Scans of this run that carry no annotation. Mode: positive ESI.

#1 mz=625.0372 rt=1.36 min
| m/z | rel. int. |
|---|---|
| 622.028 | 100 |
| 623.031 | 17 |
| 540.006 | 11 |
| 477.988 | 4 |
| 558.016 | 3 |
| 393.968 | 3 |
| 475.992 | 2 |
| 455.986 | 2 |

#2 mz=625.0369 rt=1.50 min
| m/z | rel. int. |
|---|---|
| 622.028 | 100 |
| 623.031 | 17 |
| 540.005 | 10 |
| 477.989 | 4 |
| 558.017 | 4 |
| 475.992 | 2 |
| 393.969 | 2 |
| 455.985 | 2 |

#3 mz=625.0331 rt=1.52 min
| m/z | rel. int. |
|---|---|
| 622.029 | 100 |
| 623.032 | 18 |
| 540.005 | 11 |
| 477.988 | 4 |
| 558.017 | 4 |
| 475.993 | 3 |
| 393.970 | 2 |
| 455.986 | 2 |

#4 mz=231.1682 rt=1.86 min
| m/z | rel. int. |
|---|---|
| 72.086 | 100 |
| 116.072 | 44 |
| 86.099 | 32 |
| 70.071 | 20 |
| 117.076 | 8 |
| 118.946 | 4 |
| 132.104 | 3 |

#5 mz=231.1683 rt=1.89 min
| m/z | rel. int. |
|---|---|
| 72.086 | 100 |
| 116.072 | 30 |
| 86.100 | 29 |
| 70.071 | 12 |
| 132.101 | 6 |
| 73.089 | 3 |
| 84.964 | 3 |
| 162.969 | 3 |
| 128.987 | 2 |

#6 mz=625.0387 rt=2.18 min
| m/z | rel. int. |
|---|---|
| 622.029 | 100 |
| 623.031 | 18 |
| 540.005 | 11 |
| 477.989 | 4 |
| 558.015 | 3 |
| 475.992 | 2 |
| 393.969 | 2 |
| 455.986 | 2 |

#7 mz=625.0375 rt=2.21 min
| m/z | rel. int. |
|---|---|
| 622.029 | 100 |
| 623.031 | 17 |
| 540.005 | 11 |
| 477.987 | 5 |
| 558.017 | 4 |
| 393.970 | 3 |
| 475.993 | 2 |
| 455.985 | 2 |

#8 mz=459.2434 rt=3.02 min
| m/z | rel. int. |
|---|---|
| 217.116 | 100 |
| 215.137 | 26 |
| 197.127 | 13 |
| 218.119 | 13 |
| 70.070 | 10 |
| 102.058 | 7 |
| 199.104 | 6 |
| 171.110 | 5 |
| 170.118 | 5 |
| 216.144 | 4 |
| 86.100 | 3 |
| 130.051 | 3 |
| 219.122 | 3 |
| 280.117 | 3 |

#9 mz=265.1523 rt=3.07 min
| m/z | rel. int. |
|---|---|
| 120.081 | 100 |
| 72.085 | 47 |
| 166.086 | 24 |
| 103.056 | 10 |
| 86.101 | 8 |
| 121.085 | 7 |
| 110.070 | 6 |
| 121.104 | 5 |
| 131.050 | 5 |

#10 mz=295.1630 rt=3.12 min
| m/z | rel. int. |
|---|---|
| 136.076 | 100 |
| 119.050 | 25 |
| 91.057 | 18 |
| 137.079 | 7 |
| 118.066 | 2 |

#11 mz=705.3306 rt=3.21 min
| m/z | rel. int. |
|---|---|
| 373.169 | 100 |
| 226.115 | 18 |
| 374.172 | 17 |
| 356.144 | 10 |
| 644.008 | 8 |
| 251.135 | 8 |
| 276.120 | 6 |
| 269.144 | 5 |
| 651.297 | 5 |
| 198.121 | 5 |
| 621.293 | 5 |
| 258.107 | 5 |
| 221.126 | 5 |
| 259.094 | 4 |
| 279.131 | 4 |
| 287.159 | 3 |
| 622.285 | 3 |
| 270.153 | 2 |
| 115.087 | 2 |
| 652.298 | 2 |
| 227.117 | 2 |

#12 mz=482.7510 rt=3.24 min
| m/z | rel. int. |
|---|---|
| 244.126 | 100 |
| 147.077 | 39 |
| 213.158 | 14 |
| 245.132 | 14 |
| 227.100 | 11 |
| 129.105 | 10 |
| 130.050 | 8 |
| 70.071 | 6 |
| 136.073 | 6 |
| 233.128 | 6 |
| 280.160 | 6 |
| 181.099 | 5 |
| 153.101 | 5 |
| 281.162 | 5 |
| 425.236 | 5 |
| 407.216 | 5 |
| 100.079 | 4 |
| 345.171 | 4 |
| 234.127 | 4 |
| 155.121 | 4 |
| 86.100 | 4 |
| 183.108 | 4 |

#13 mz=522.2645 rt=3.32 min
| m/z | rel. int. |
|---|---|
| 279.132 | 100 |
| 327.153 | 62 |
| 438.222 | 40 |
| 246.095 | 37 |
| 307.126 | 30 |
| 309.143 | 26 |
| 132.101 | 22 |
| 319.126 | 20 |
| 280.134 | 19 |
| 192.064 | 19 |
| 180.064 | 17 |
| 198.112 | 17 |
| 228.084 | 17 |
| 468.232 | 16 |
| 439.225 | 16 |
| 261.121 | 15 |
| 328.154 | 14 |
| 210.076 | 14 |
| 309.178 | 14 |
| 345.164 | 13 |
| 291.133 | 12 |
| 220.060 | 11 |

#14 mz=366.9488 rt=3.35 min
| m/z | rel. int. |
|---|---|
| 110.072 | 100 |
| 231.123 | 65 |
| 130.050 | 21 |
| 70.070 | 19 |
| 284.133 | 18 |
| 129.102 | 18 |
| 183.148 | 17 |
| 176.116 | 15 |
| 84.084 | 13 |
| 156.077 | 13 |
| 147.075 | 13 |
| 219.127 | 11 |
| 192.100 | 10 |
| 196.096 | 10 |
| 214.107 | 10 |
| 224.091 | 9 |
| 176.069 | 8 |
| 232.124 | 8 |
| 162.092 | 7 |
| 304.163 | 7 |
| 209.125 | 7 |
| 84.047 | 7 |

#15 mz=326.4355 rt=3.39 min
| m/z | rel. int. |
|---|---|
| 110.073 | 100 |
| 231.122 | 53 |
| 176.117 | 29 |
| 70.070 | 22 |
| 84.085 | 18 |
| 129.102 | 18 |
| 130.051 | 14 |
| 183.148 | 12 |
| 84.048 | 11 |
| 112.088 | 11 |
| 232.125 | 9 |
| 111.075 | 9 |
| 195.111 | 8 |
| 206.078 | 7 |
| 95.062 | 7 |
| 238.166 | 7 |
| 249.133 | 7 |
| 162.101 | 7 |
| 156.075 | 7 |
| 221.137 | 6 |
| 249.099 | 6 |
| 194.126 | 6 |

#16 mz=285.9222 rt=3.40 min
| m/z | rel. int. |
|---|---|
| 110.073 | 100 |
| 231.121 | 71 |
| 70.070 | 33 |
| 176.117 | 31 |
| 129.101 | 17 |
| 195.112 | 15 |
| 112.088 | 14 |
| 111.075 | 11 |
| 232.123 | 10 |
| 84.084 | 10 |
| 93.047 | 10 |
| 83.064 | 9 |
| 183.147 | 9 |
| 221.137 | 9 |
| 162.101 | 9 |
| 249.133 | 8 |
| 237.137 | 7 |
| 167.116 | 7 |
| 84.049 | 7 |
| 249.096 | 6 |
| 95.064 | 6 |
| 130.051 | 6 |

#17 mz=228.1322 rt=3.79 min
| m/z | rel. int. |
|---|---|
| 110.073 | 100 |
| 84.084 | 26 |
| 70.071 | 25 |
| 176.117 | 15 |
| 93.047 | 13 |
| 221.102 | 11 |
| 84.050 | 11 |
| 83.067 | 8 |
| 199.080 | 8 |
| 112.089 | 7 |
| 195.111 | 6 |
| 175.100 | 6 |
| 130.046 | 6 |
| 111.074 | 6 |
| 151.086 | 5 |
| 129.107 | 5 |
| 95.059 | 5 |
| 188.117 | 5 |
| 122.073 | 4 |
| 141.069 | 4 |

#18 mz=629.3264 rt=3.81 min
| m/z | rel. int. |
|---|---|
| 283.162 | 100 |
| 235.141 | 73 |
| 226.117 | 60 |
| 265.153 | 57 |
| 215.137 | 47 |
| 188.091 | 39 |
| 243.132 | 34 |
| 389.180 | 34 |
| 293.148 | 31 |
| 626.302 | 28 |
| 237.156 | 27 |
| 197.127 | 25 |
| 102.057 | 23 |
| 311.158 | 22 |
| 447.231 | 22 |
| 275.136 | 21 |
| 170.080 | 19 |
| 212.128 | 18 |
| 354.166 | 18 |
| 247.143 | 18 |
| 263.135 | 18 |
| 326.171 | 16 |

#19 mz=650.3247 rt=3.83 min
| m/z | rel. int. |
|---|---|
| 322.101 | 100 |
| 352.112 | 66 |
| 566.281 | 59 |
| 334.101 | 50 |
| 435.186 | 48 |
| 596.292 | 48 |
| 294.106 | 40 |
| 370.123 | 39 |
| 324.117 | 32 |
| 465.196 | 31 |
| 237.085 | 29 |
| 578.281 | 26 |
| 342.127 | 24 |
| 402.165 | 20 |
| 447.186 | 20 |
| 567.284 | 20 |
| 244.091 | 18 |
| 323.104 | 18 |
| 597.294 | 18 |
| 245.184 | 17 |
| 246.095 | 17 |
| 86.100 | 15 |

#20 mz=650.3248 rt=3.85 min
| m/z | rel. int. |
|---|---|
| 322.101 | 100 |
| 352.112 | 65 |
| 566.281 | 56 |
| 334.101 | 54 |
| 596.292 | 47 |
| 435.186 | 45 |
| 294.106 | 43 |
| 370.122 | 39 |
| 324.116 | 32 |
| 237.085 | 31 |
| 465.196 | 31 |
| 578.282 | 26 |
| 342.128 | 24 |
| 447.185 | 21 |
| 567.285 | 20 |
| 402.165 | 19 |
| 244.091 | 19 |
| 245.184 | 18 |
| 419.191 | 17 |
| 323.104 | 16 |
| 597.294 | 15 |
| 246.095 | 15 |

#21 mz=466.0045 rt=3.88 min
| m/z | rel. int. |
|---|---|
| 110.073 | 100 |
| 231.123 | 64 |
| 226.117 | 63 |
| 70.070 | 48 |
| 129.101 | 38 |
| 86.099 | 37 |
| 84.084 | 31 |
| 227.100 | 31 |
| 157.132 | 27 |
| 183.149 | 24 |
| 115.088 | 24 |
| 266.118 | 20 |
| 198.123 | 20 |
| 130.051 | 19 |
| 389.177 | 18 |
| 162.103 | 17 |
| 155.090 | 17 |
| 147.074 | 16 |
| 84.047 | 16 |
| 244.129 | 16 |
| 101.073 | 16 |
| 375.212 | 15 |

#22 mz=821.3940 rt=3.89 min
| m/z | rel. int. |
|---|---|
| 245.112 | 100 |
| 489.232 | 37 |
| 279.131 | 23 |
| 493.242 | 17 |
| 249.120 | 16 |
| 246.116 | 15 |
| 737.348 | 14 |
| 767.356 | 13 |
| 251.135 | 12 |
| 261.121 | 12 |
| 315.155 | 12 |
| 297.143 | 11 |
| 490.236 | 9 |
| 523.255 | 8 |
| 392.186 | 7 |
| 217.132 | 6 |
| 738.360 | 6 |
| 223.142 | 5 |
| 749.347 | 5 |
| 804.383 | 5 |
| 494.245 | 5 |
| 768.364 | 5 |

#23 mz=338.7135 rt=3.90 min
| m/z | rel. int. |
|---|---|
| 288.201 | 100 |
| 110.073 | 64 |
| 175.117 | 57 |
| 231.122 | 57 |
| 212.126 | 52 |
| 271.176 | 52 |
| 86.100 | 43 |
| 230.136 | 33 |
| 164.106 | 32 |
| 253.164 | 31 |
| 168.100 | 30 |
| 70.070 | 25 |
| 240.151 | 23 |
| 112.088 | 20 |
| 277.190 | 17 |
| 84.048 | 17 |
| 296.692 | 16 |
| 176.118 | 15 |
| 115.088 | 15 |
| 140.107 | 14 |
| 183.149 | 14 |
| 228.170 | 14 |

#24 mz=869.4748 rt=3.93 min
| m/z | rel. int. |
|---|---|
| 355.159 | 100 |
| 699.368 | 92 |
| 454.228 | 85 |
| 869.475 | 71 |
| 624.335 | 69 |
| 226.117 | 66 |
| 737.420 | 40 |
| 700.371 | 37 |
| 567.313 | 33 |
| 525.267 | 33 |
| 625.339 | 27 |
| 455.231 | 19 |
| 356.163 | 19 |
| 596.340 | 19 |
| 738.422 | 18 |
| 426.233 | 15 |
| 709.425 | 13 |
| 682.342 | 13 |
| 198.122 | 11 |
| 246.143 | 10 |
| 526.267 | 9 |
| 372.186 | 8 |

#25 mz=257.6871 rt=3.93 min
| m/z | rel. int. |
|---|---|
| 175.118 | 100 |
| 86.100 | 96 |
| 253.163 | 41 |
| 70.071 | 36 |
| 158.092 | 29 |
| 112.089 | 27 |
| 185.103 | 25 |
| 229.154 | 22 |
| 115.089 | 17 |
| 156.113 | 16 |
| 228.169 | 13 |
| 98.062 | 12 |
| 211.141 | 12 |
| 130.097 | 11 |
| 116.072 | 11 |
| 183.149 | 10 |
| 208.143 | 9 |
| 225.171 | 8 |
| 212.126 | 8 |
| 157.109 | 8 |
| 95.064 | 8 |
| 131.117 | 8 |

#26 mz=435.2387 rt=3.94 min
| m/z | rel. int. |
|---|---|
| 226.117 | 100 |
| 355.160 | 82 |
| 133.061 | 74 |
| 173.127 | 61 |
| 143.117 | 60 |
| 86.100 | 38 |
| 198.122 | 32 |
| 115.088 | 24 |
| 356.161 | 21 |
| 201.121 | 19 |
| 229.118 | 15 |
| 70.070 | 14 |
| 233.147 | 13 |
| 258.104 | 12 |
| 227.118 | 11 |
| 357.172 | 9 |
| 240.095 | 9 |
| 144.120 | 8 |
| 426.232 | 8 |
| 338.134 | 8 |
| 326.205 | 8 |
| 229.151 | 8 |

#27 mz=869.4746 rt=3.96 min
| m/z | rel. int. |
|---|---|
| 699.367 | 100 |
| 355.159 | 95 |
| 869.474 | 81 |
| 454.229 | 79 |
| 624.335 | 72 |
| 226.116 | 66 |
| 567.313 | 43 |
| 700.370 | 42 |
| 525.268 | 38 |
| 737.421 | 37 |
| 625.340 | 24 |
| 455.232 | 21 |
| 596.340 | 20 |
| 356.163 | 17 |
| 738.424 | 16 |
| 198.121 | 12 |
| 682.341 | 12 |
| 709.420 | 11 |
| 526.270 | 11 |
| 426.232 | 11 |
| 372.186 | 10 |
| 539.316 | 10 |

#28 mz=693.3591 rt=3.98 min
| m/z | rel. int. |
|---|---|
| 243.107 | 100 |
| 243.132 | 93 |
| 386.200 | 80 |
| 240.133 | 79 |
| 129.103 | 77 |
| 239.148 | 76 |
| 229.098 | 63 |
| 399.203 | 59 |
| 226.079 | 55 |
| 217.134 | 54 |
| 245.126 | 51 |
| 132.077 | 46 |
| 342.182 | 43 |
| 257.156 | 43 |
| 371.191 | 43 |
| 360.190 | 41 |
| 258.105 | 39 |
| 684.356 | 38 |
| 369.175 | 37 |
| 271.140 | 37 |
| 528.242 | 36 |
| 693.357 | 36 |

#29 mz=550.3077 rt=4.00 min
| m/z | rel. int. |
|---|---|
| 548.355 | 100 |
| 401.286 | 59 |
| 305.160 | 27 |
| 199.180 | 22 |
| 201.121 | 16 |
| 175.118 | 15 |
| 86.099 | 13 |
| 112.087 | 11 |
| 402.290 | 9 |
| 227.173 | 9 |
| 253.163 | 8 |
| 271.174 | 8 |
| 183.112 | 8 |
| 383.274 | 8 |
| 115.088 | 6 |
| 263.133 | 6 |
| 306.158 | 5 |
| 70.070 | 5 |
| 418.243 | 5 |
| 157.107 | 4 |
| 288.204 | 4 |
| 322.188 | 4 |

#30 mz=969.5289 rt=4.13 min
| m/z | rel. int. |
|---|---|
| 966.570 | 100 |
| 643.330 | 70 |
| 965.571 | 70 |
| 969.523 | 46 |
| 751.433 | 33 |
| 397.205 | 30 |
| 496.281 | 29 |
| 967.570 | 29 |
| 585.324 | 28 |
| 939.466 | 26 |
| 752.435 | 24 |
| 644.336 | 22 |
| 852.489 | 22 |
| 723.408 | 19 |
| 355.154 | 17 |
| 211.142 | 17 |
| 308.193 | 17 |
| 650.387 | 16 |
| 228.130 | 16 |
| 853.489 | 15 |
| 610.321 | 14 |
| 809.346 | 14 |

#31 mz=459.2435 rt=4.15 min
| m/z | rel. int. |
|---|---|
| 226.117 | 100 |
| 355.160 | 90 |
| 221.127 | 46 |
| 269.148 | 44 |
| 251.137 | 42 |
| 279.132 | 31 |
| 249.122 | 26 |
| 198.122 | 26 |
| 132.102 | 25 |
| 115.088 | 24 |
| 297.143 | 23 |
| 356.162 | 19 |
| 86.100 | 19 |
| 84.048 | 18 |
| 102.057 | 16 |
| 72.085 | 14 |
| 241.080 | 14 |
| 258.106 | 13 |
| 327.165 | 12 |
| 227.119 | 12 |
| 287.158 | 11 |
| 338.133 | 11 |

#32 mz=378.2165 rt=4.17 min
| m/z | rel. int. |
|---|---|
| 226.117 | 100 |
| 143.118 | 71 |
| 86.100 | 60 |
| 115.088 | 49 |
| 355.159 | 44 |
| 198.122 | 43 |
| 132.102 | 21 |
| 70.070 | 20 |
| 258.105 | 15 |
| 84.048 | 11 |
| 227.120 | 10 |
| 241.080 | 10 |
| 230.112 | 9 |
| 240.096 | 9 |
| 102.057 | 8 |
| 72.086 | 8 |
| 101.073 | 8 |
| 212.102 | 8 |
| 356.162 | 7 |
| 183.112 | 7 |
| 338.134 | 6 |
| 201.121 | 6 |

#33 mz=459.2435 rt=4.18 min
| m/z | rel. int. |
|---|---|
| 226.117 | 100 |
| 355.159 | 92 |
| 269.148 | 60 |
| 251.137 | 40 |
| 221.127 | 35 |
| 279.132 | 32 |
| 297.143 | 29 |
| 198.122 | 26 |
| 115.088 | 26 |
| 132.102 | 25 |
| 249.122 | 21 |
| 86.100 | 19 |
| 356.162 | 18 |
| 84.048 | 16 |
| 102.057 | 16 |
| 338.133 | 14 |
| 227.119 | 14 |
| 241.080 | 13 |
| 258.106 | 13 |
| 287.158 | 13 |
| 72.086 | 12 |
| 327.164 | 12 |

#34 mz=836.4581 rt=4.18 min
| m/z | rel. int. |
|---|---|
| 585.324 | 100 |
| 355.159 | 56 |
| 454.229 | 42 |
| 226.117 | 42 |
| 586.328 | 30 |
| 755.430 | 26 |
| 624.335 | 24 |
| 525.266 | 13 |
| 356.163 | 11 |
| 455.232 | 11 |
| 756.433 | 11 |
| 625.338 | 9 |
| 426.234 | 7 |
| 633.287 | 7 |
| 587.330 | 7 |
| 568.301 | 6 |
| 732.357 | 6 |
| 279.133 | 6 |
| 198.122 | 6 |
| 596.341 | 5 |
| 227.120 | 5 |
| 833.444 | 4 |

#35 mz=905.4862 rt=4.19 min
| m/z | rel. int. |
|---|---|
| 905.486 | 100 |
| 758.415 | 4 |
| 358.135 | 3 |
| 244.092 | 3 |
| 471.221 | 2 |
| 888.461 | 2 |
| 662.398 | 2 |
| 759.421 | 2 |
| 740.406 | 1 |
| 472.222 | 1 |
| 305.159 | 1 |
| 585.320 | 1 |
| 889.464 | 1 |
| 443.223 | 1 |
| 228.133 | 1 |
| 418.241 | 1 |
| 322.184 | 1 |
| 663.396 | 1 |
| 341.110 | 1 |

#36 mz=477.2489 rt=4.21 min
| m/z | rel. int. |
|---|---|
| 435.269 | 100 |
| 322.185 | 97 |
| 305.159 | 68 |
| 288.202 | 59 |
| 175.118 | 57 |
| 435.228 | 51 |
| 86.100 | 49 |
| 207.075 | 49 |
| 253.164 | 48 |
| 401.285 | 47 |
| 192.064 | 45 |
| 162.054 | 39 |
| 294.106 | 38 |
| 120.082 | 37 |
| 166.085 | 35 |
| 435.729 | 33 |
| 180.065 | 33 |
| 322.101 | 31 |
| 237.084 | 30 |
| 134.060 | 30 |
| 210.074 | 28 |
| 436.273 | 27 |

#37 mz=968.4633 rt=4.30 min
| m/z | rel. int. |
|---|---|
| 245.111 | 100 |
| 489.233 | 86 |
| 426.201 | 27 |
| 560.269 | 25 |
| 490.236 | 25 |
| 914.427 | 22 |
| 965.494 | 17 |
| 670.323 | 15 |
| 396.189 | 12 |
| 355.161 | 11 |
| 327.169 | 11 |
| 246.115 | 11 |
| 915.434 | 11 |
| 950.451 | 11 |
| 561.275 | 9 |
| 966.499 | 9 |
| 444.211 | 9 |
| 217.133 | 8 |
| 427.206 | 7 |
| 884.421 | 7 |
| 392.181 | 7 |
| 640.312 | 6 |

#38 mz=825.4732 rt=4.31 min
| m/z | rel. int. |
|---|---|
| 585.323 | 100 |
| 355.159 | 74 |
| 454.228 | 60 |
| 226.117 | 49 |
| 825.470 | 33 |
| 586.326 | 32 |
| 595.308 | 21 |
| 694.377 | 17 |
| 213.157 | 16 |
| 455.230 | 15 |
| 356.161 | 14 |
| 241.153 | 11 |
| 426.232 | 10 |
| 198.121 | 8 |
| 568.298 | 8 |
| 596.310 | 7 |
| 695.378 | 7 |
| 587.329 | 6 |
| 567.313 | 6 |
| 227.120 | 6 |
| 357.173 | 5 |
| 327.165 | 5 |

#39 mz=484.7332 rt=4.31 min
| m/z | rel. int. |
|---|---|
| 245.111 | 100 |
| 345.180 | 68 |
| 264.120 | 55 |
| 444.213 | 37 |
| 198.111 | 30 |
| 120.082 | 27 |
| 346.180 | 26 |
| 70.070 | 25 |
| 373.173 | 25 |
| 246.111 | 25 |
| 327.166 | 25 |
| 297.154 | 18 |
| 217.131 | 18 |
| 169.095 | 18 |
| 426.197 | 17 |
| 363.189 | 17 |
| 228.099 | 16 |
| 216.119 | 12 |
| 227.103 | 11 |
| 445.211 | 11 |
| 282.130 | 10 |
| 374.175 | 10 |

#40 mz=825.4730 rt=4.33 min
| m/z | rel. int. |
|---|---|
| 585.324 | 100 |
| 355.160 | 91 |
| 454.230 | 60 |
| 226.117 | 53 |
| 586.328 | 35 |
| 595.312 | 24 |
| 825.471 | 24 |
| 356.163 | 20 |
| 213.158 | 19 |
| 455.231 | 18 |
| 694.379 | 15 |
| 241.155 | 13 |
| 801.421 | 13 |
| 801.922 | 11 |
| 426.234 | 10 |
| 568.296 | 10 |
| 596.311 | 9 |
| 327.163 | 8 |
| 198.121 | 8 |
| 567.309 | 7 |
| 587.326 | 6 |
| 466.265 | 6 |

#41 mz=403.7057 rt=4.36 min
| m/z | rel. int. |
|---|---|
| 120.081 | 100 |
| 219.147 | 48 |
| 245.112 | 42 |
| 217.131 | 26 |
| 247.143 | 24 |
| 70.070 | 22 |
| 169.096 | 16 |
| 141.102 | 15 |
| 121.084 | 8 |
| 318.181 | 8 |
| 300.168 | 7 |
| 220.150 | 6 |
| 231.123 | 6 |
| 110.073 | 5 |
| 246.116 | 5 |
| 148.059 | 5 |
| 248.145 | 5 |
| 103.056 | 5 |
| 218.135 | 5 |
| 153.101 | 4 |
| 321.195 | 4 |
| 296.157 | 4 |

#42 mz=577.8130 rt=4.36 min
| m/z | rel. int. |
|---|---|
| 243.133 | 100 |
| 242.148 | 75 |
| 86.099 | 60 |
| 132.103 | 50 |
| 102.057 | 45 |
| 136.075 | 44 |
| 490.277 | 44 |
| 84.047 | 40 |
| 275.147 | 38 |
| 133.061 | 37 |
| 101.074 | 34 |
| 355.162 | 29 |
| 491.274 | 28 |
| 197.128 | 28 |
| 301.115 | 23 |
| 240.098 | 22 |
| 175.117 | 19 |
| 226.115 | 19 |
| 271.105 | 18 |
| 260.156 | 18 |
| 245.110 | 17 |
| 372.174 | 17 |

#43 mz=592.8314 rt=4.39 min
| m/z | rel. int. |
|---|---|
| 216.121 | 100 |
| 263.173 | 80 |
| 311.194 | 76 |
| 212.126 | 63 |
| 234.131 | 47 |
| 233.126 | 32 |
| 293.184 | 30 |
| 261.121 | 30 |
| 198.112 | 28 |
| 150.091 | 24 |
| 405.727 | 18 |
| 230.137 | 16 |
| 312.197 | 16 |
| 264.177 | 16 |
| 291.168 | 15 |
| 164.106 | 15 |
| 329.204 | 14 |
| 516.294 | 14 |
| 339.189 | 13 |
| 217.125 | 12 |
| 136.075 | 11 |
| 235.138 | 11 |

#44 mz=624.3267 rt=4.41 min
| m/z | rel. int. |
|---|---|
| 622.029 | 100 |
| 540.005 | 11 |
| 120.082 | 7 |
| 219.147 | 5 |
| 477.988 | 4 |
| 227.101 | 4 |
| 558.017 | 4 |
| 217.132 | 3 |
| 247.141 | 3 |
| 393.969 | 3 |
| 129.103 | 2 |
| 455.987 | 2 |
| 475.992 | 2 |

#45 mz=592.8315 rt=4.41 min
| m/z | rel. int. |
|---|---|
| 311.194 | 100 |
| 216.121 | 79 |
| 212.127 | 71 |
| 263.173 | 46 |
| 198.112 | 37 |
| 261.122 | 33 |
| 233.127 | 27 |
| 234.131 | 25 |
| 230.137 | 22 |
| 293.184 | 20 |
| 312.197 | 19 |
| 405.727 | 17 |
| 150.091 | 17 |
| 329.205 | 15 |
| 339.190 | 14 |
| 136.076 | 12 |
| 164.106 | 12 |
| 213.130 | 12 |
| 291.168 | 12 |
| 516.292 | 11 |
| 265.189 | 11 |
| 264.176 | 10 |

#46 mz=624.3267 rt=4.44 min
| m/z | rel. int. |
|---|---|
| 622.029 | 100 |
| 540.005 | 11 |
| 120.081 | 4 |
| 477.988 | 4 |
| 558.016 | 4 |
| 219.147 | 3 |
| 393.970 | 2 |
| 475.993 | 2 |
| 455.987 | 2 |

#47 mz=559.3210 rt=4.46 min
| m/z | rel. int. |
|---|---|
| 185.163 | 100 |
| 86.100 | 43 |
| 244.091 | 42 |
| 213.158 | 32 |
| 322.185 | 22 |
| 435.270 | 22 |
| 228.132 | 21 |
| 358.134 | 21 |
| 72.085 | 19 |
| 305.159 | 16 |
| 186.167 | 14 |
| 548.354 | 14 |
| 216.096 | 13 |
| 200.137 | 12 |
| 471.220 | 11 |
| 226.081 | 10 |
| 357.175 | 9 |
| 253.162 | 9 |
| 327.200 | 8 |
| 515.332 | 8 |
| 341.106 | 7 |
| 175.118 | 7 |

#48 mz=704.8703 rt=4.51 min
| m/z | rel. int. |
|---|---|
| 279.132 | 100 |
| 309.142 | 70 |
| 327.152 | 48 |
| 319.127 | 46 |
| 677.855 | 43 |
| 662.848 | 40 |
| 307.126 | 37 |
| 337.137 | 35 |
| 663.350 | 34 |
| 678.354 | 31 |
| 246.095 | 27 |
| 291.131 | 26 |
| 322.185 | 26 |
| 662.400 | 25 |
| 355.147 | 23 |
| 310.145 | 17 |
| 435.270 | 17 |
| 201.122 | 16 |
| 678.855 | 15 |
| 210.074 | 14 |
| 663.847 | 14 |
| 280.134 | 14 |

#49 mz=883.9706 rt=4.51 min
| m/z | rel. int. |
|---|---|
| 244.127 | 100 |
| 300.189 | 58 |
| 201.122 | 52 |
| 245.128 | 19 |
| 173.127 | 16 |
| 883.968 | 12 |
| 147.076 | 9 |
| 463.251 | 9 |
| 301.192 | 8 |
| 652.340 | 8 |
| 217.132 | 8 |
| 733.875 | 7 |
| 734.379 | 7 |
| 136.075 | 6 |
| 816.434 | 6 |
| 202.125 | 6 |
| 652.841 | 5 |
| 235.141 | 5 |
| 530.279 | 5 |
| 227.101 | 4 |
| 261.121 | 4 |
| 817.447 | 4 |

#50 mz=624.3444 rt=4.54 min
| m/z | rel. int. |
|---|---|
| 622.029 | 100 |
| 201.121 | 27 |
| 540.005 | 13 |
| 183.111 | 9 |
| 229.116 | 8 |
| 86.100 | 5 |
| 244.091 | 5 |
| 477.988 | 5 |
| 322.186 | 4 |
| 558.016 | 4 |
| 228.132 | 4 |
| 435.270 | 3 |
| 211.106 | 3 |
| 393.969 | 3 |
| 202.125 | 3 |
| 475.993 | 3 |
| 156.102 | 3 |
| 455.986 | 3 |
| 305.159 | 2 |
| 548.355 | 2 |
| 102.057 | 2 |
| 358.134 | 2 |

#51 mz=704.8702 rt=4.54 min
| m/z | rel. int. |
|---|---|
| 279.132 | 100 |
| 309.142 | 97 |
| 327.153 | 92 |
| 319.126 | 66 |
| 337.138 | 53 |
| 678.354 | 53 |
| 662.849 | 52 |
| 307.128 | 46 |
| 355.149 | 45 |
| 677.851 | 45 |
| 663.349 | 40 |
| 322.185 | 40 |
| 662.397 | 37 |
| 291.132 | 34 |
| 320.127 | 28 |
| 261.120 | 27 |
| 244.088 | 27 |
| 180.064 | 25 |
| 246.096 | 25 |
| 192.064 | 25 |
| 201.123 | 25 |
| 435.270 | 25 |

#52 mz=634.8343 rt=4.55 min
| m/z | rel. int. |
|---|---|
| 279.131 | 100 |
| 634.833 | 97 |
| 561.296 | 41 |
| 561.799 | 36 |
| 201.123 | 29 |
| 166.053 | 26 |
| 70.070 | 18 |
| 583.322 | 16 |
| 136.077 | 14 |
| 265.118 | 14 |
| 280.135 | 14 |
| 342.180 | 13 |
| 552.295 | 11 |
| 84.046 | 11 |
| 175.120 | 10 |
| 229.115 | 10 |
| 491.213 | 10 |
| 359.202 | 10 |
| 263.135 | 10 |
| 120.083 | 10 |
| 86.100 | 10 |
| 625.824 | 9 |

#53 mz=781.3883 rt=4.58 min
| m/z | rel. int. |
|---|---|
| 327.170 | 100 |
| 345.179 | 81 |
| 297.156 | 55 |
| 325.152 | 46 |
| 754.372 | 45 |
| 355.163 | 43 |
| 396.191 | 42 |
| 264.120 | 38 |
| 426.200 | 33 |
| 326.165 | 31 |
| 217.131 | 29 |
| 444.211 | 29 |
| 373.175 | 28 |
| 120.081 | 28 |
| 245.127 | 26 |
| 754.875 | 26 |
| 227.099 | 26 |
| 328.171 | 23 |
| 755.377 | 22 |
| 298.165 | 22 |
| 739.367 | 22 |
| 282.133 | 21 |

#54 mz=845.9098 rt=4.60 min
| m/z | rel. int. |
|---|---|
| 327.167 | 100 |
| 345.180 | 94 |
| 355.163 | 72 |
| 426.200 | 71 |
| 297.158 | 62 |
| 264.121 | 58 |
| 396.190 | 57 |
| 373.176 | 55 |
| 244.127 | 53 |
| 444.212 | 52 |
| 819.397 | 49 |
| 217.132 | 42 |
| 818.892 | 41 |
| 819.896 | 40 |
| 326.168 | 35 |
| 325.152 | 34 |
| 245.127 | 34 |
| 363.190 | 34 |
| 803.885 | 32 |
| 247.140 | 28 |
| 804.389 | 27 |
| 606.295 | 25 |

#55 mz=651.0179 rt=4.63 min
| m/z | rel. int. |
|---|---|
| 120.082 | 100 |
| 219.147 | 94 |
| 247.142 | 46 |
| 227.100 | 36 |
| 217.131 | 35 |
| 169.096 | 22 |
| 326.170 | 17 |
| 199.106 | 16 |
| 245.126 | 16 |
| 220.150 | 15 |
| 141.102 | 13 |
| 129.102 | 12 |
| 70.070 | 10 |
| 121.085 | 10 |
| 248.145 | 8 |
| 186.123 | 7 |
| 318.179 | 7 |
| 244.090 | 7 |
| 218.134 | 6 |
| 240.132 | 5 |
| 228.104 | 5 |
| 316.163 | 5 |

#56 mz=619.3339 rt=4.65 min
| m/z | rel. int. |
|---|---|
| 219.147 | 100 |
| 120.081 | 79 |
| 247.142 | 56 |
| 227.101 | 41 |
| 217.132 | 34 |
| 326.169 | 30 |
| 540.005 | 29 |
| 351.201 | 25 |
| 245.126 | 22 |
| 204.133 | 15 |
| 220.150 | 15 |
| 169.096 | 15 |
| 460.745 | 11 |
| 477.988 | 11 |
| 199.106 | 11 |
| 450.270 | 11 |
| 141.102 | 9 |
| 558.016 | 9 |
| 473.238 | 9 |
| 248.145 | 9 |
| 121.085 | 8 |
| 318.178 | 8 |

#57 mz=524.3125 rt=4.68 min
| m/z | rel. int. |
|---|---|
| 136.076 | 100 |
| 249.158 | 33 |
| 86.099 | 12 |
| 401.286 | 11 |
| 258.106 | 11 |
| 288.201 | 10 |
| 277.152 | 9 |
| 271.175 | 9 |
| 137.079 | 8 |
| 514.370 | 7 |
| 371.192 | 7 |
| 240.094 | 6 |
| 253.164 | 5 |
| 129.066 | 5 |
| 353.180 | 5 |
| 119.050 | 5 |
| 250.159 | 4 |
| 215.137 | 4 |
| 101.073 | 4 |
| 175.118 | 4 |
| 243.132 | 4 |
| 102.056 | 3 |

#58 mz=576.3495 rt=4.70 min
| m/z | rel. int. |
|---|---|
| 404.725 | 100 |
| 86.100 | 71 |
| 231.168 | 65 |
| 390.727 | 62 |
| 405.225 | 57 |
| 183.147 | 54 |
| 70.070 | 40 |
| 155.081 | 37 |
| 342.200 | 34 |
| 410.249 | 29 |
| 447.270 | 27 |
| 391.227 | 26 |
| 127.087 | 24 |
| 211.142 | 24 |
| 461.268 | 20 |
| 356.200 | 19 |
| 447.769 | 18 |
| 187.107 | 16 |
| 461.767 | 15 |
| 342.701 | 15 |
| 254.149 | 14 |
| 467.271 | 14 |

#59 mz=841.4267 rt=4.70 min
| m/z | rel. int. |
|---|---|
| 187.105 | 100 |
| 243.132 | 78 |
| 260.157 | 75 |
| 242.148 | 54 |
| 240.094 | 37 |
| 734.380 | 36 |
| 734.876 | 31 |
| 371.191 | 30 |
| 136.076 | 23 |
| 604.801 | 22 |
| 389.200 | 22 |
| 668.829 | 19 |
| 735.377 | 19 |
| 197.127 | 18 |
| 215.102 | 17 |
| 354.164 | 17 |
| 372.181 | 16 |
| 540.276 | 16 |
| 502.285 | 15 |
| 483.734 | 15 |
| 132.103 | 15 |
| 258.102 | 14 |

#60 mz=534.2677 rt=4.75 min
| m/z | rel. int. |
|---|---|
| 120.082 | 100 |
| 166.085 | 72 |
| 217.130 | 71 |
| 227.102 | 69 |
| 279.131 | 65 |
| 245.127 | 50 |
| 249.121 | 49 |
| 269.147 | 42 |
| 297.143 | 40 |
| 216.122 | 38 |
| 471.220 | 35 |
| 251.136 | 35 |
| 493.247 | 35 |
| 261.120 | 28 |
| 70.070 | 27 |
| 199.105 | 27 |
| 223.142 | 24 |
| 72.086 | 24 |
| 315.155 | 21 |
| 180.101 | 19 |
| 346.174 | 19 |
| 221.126 | 19 |

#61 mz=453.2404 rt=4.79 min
| m/z | rel. int. |
|---|---|
| 120.081 | 100 |
| 217.131 | 76 |
| 227.101 | 71 |
| 166.085 | 55 |
| 245.126 | 43 |
| 199.106 | 38 |
| 70.070 | 20 |
| 326.169 | 19 |
| 72.086 | 17 |
| 143.117 | 13 |
| 121.085 | 10 |
| 218.134 | 10 |
| 228.104 | 10 |
| 171.111 | 9 |
| 167.088 | 8 |
| 169.096 | 8 |
| 246.130 | 7 |
| 268.163 | 7 |
| 201.121 | 6 |
| 298.171 | 5 |
| 327.168 | 5 |
| 374.170 | 5 |

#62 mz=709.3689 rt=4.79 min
| m/z | rel. int. |
|---|---|
| 227.101 | 100 |
| 583.323 | 76 |
| 475.221 | 40 |
| 326.169 | 39 |
| 455.264 | 37 |
| 342.180 | 35 |
| 199.106 | 32 |
| 584.326 | 26 |
| 249.125 | 18 |
| 228.102 | 14 |
| 279.171 | 14 |
| 343.184 | 13 |
| 472.293 | 12 |
| 101.073 | 12 |
| 245.126 | 11 |
| 120.082 | 11 |
| 150.058 | 11 |
| 307.163 | 10 |
| 86.100 | 10 |
| 297.178 | 10 |
| 216.123 | 10 |
| 217.129 | 9 |

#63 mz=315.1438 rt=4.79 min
| m/z | rel. int. |
|---|---|
| 120.082 | 100 |
| 221.090 | 30 |
| 72.085 | 27 |
| 301.083 | 14 |
| 277.108 | 12 |
| 121.083 | 12 |
| 103.056 | 9 |
| 232.084 | 9 |
| 212.086 | 9 |
| 224.065 | 9 |
| 255.075 | 9 |
| 286.111 | 9 |
| 283.069 | 9 |
| 244.094 | 8 |
| 91.055 | 8 |
| 230.093 | 8 |
| 266.081 | 7 |
| 302.087 | 7 |
| 188.035 | 6 |
| 228.099 | 6 |
| 98.062 | 6 |
| 152.094 | 5 |

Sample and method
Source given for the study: food metagenome
Instrument: maXis
Study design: A reference collection of about 3500 food and beverage samples from the Global FoodOmics Project, analysed by untargeted LC-MS/MS to support a food-specific spectral search tool. The runs are not arranged as a controlled experiment with comparison groups.
Method: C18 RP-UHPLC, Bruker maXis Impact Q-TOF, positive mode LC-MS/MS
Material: food and beverage
Extract: ethanol
Study: Global Foodomics dataset 3500
Tags: food
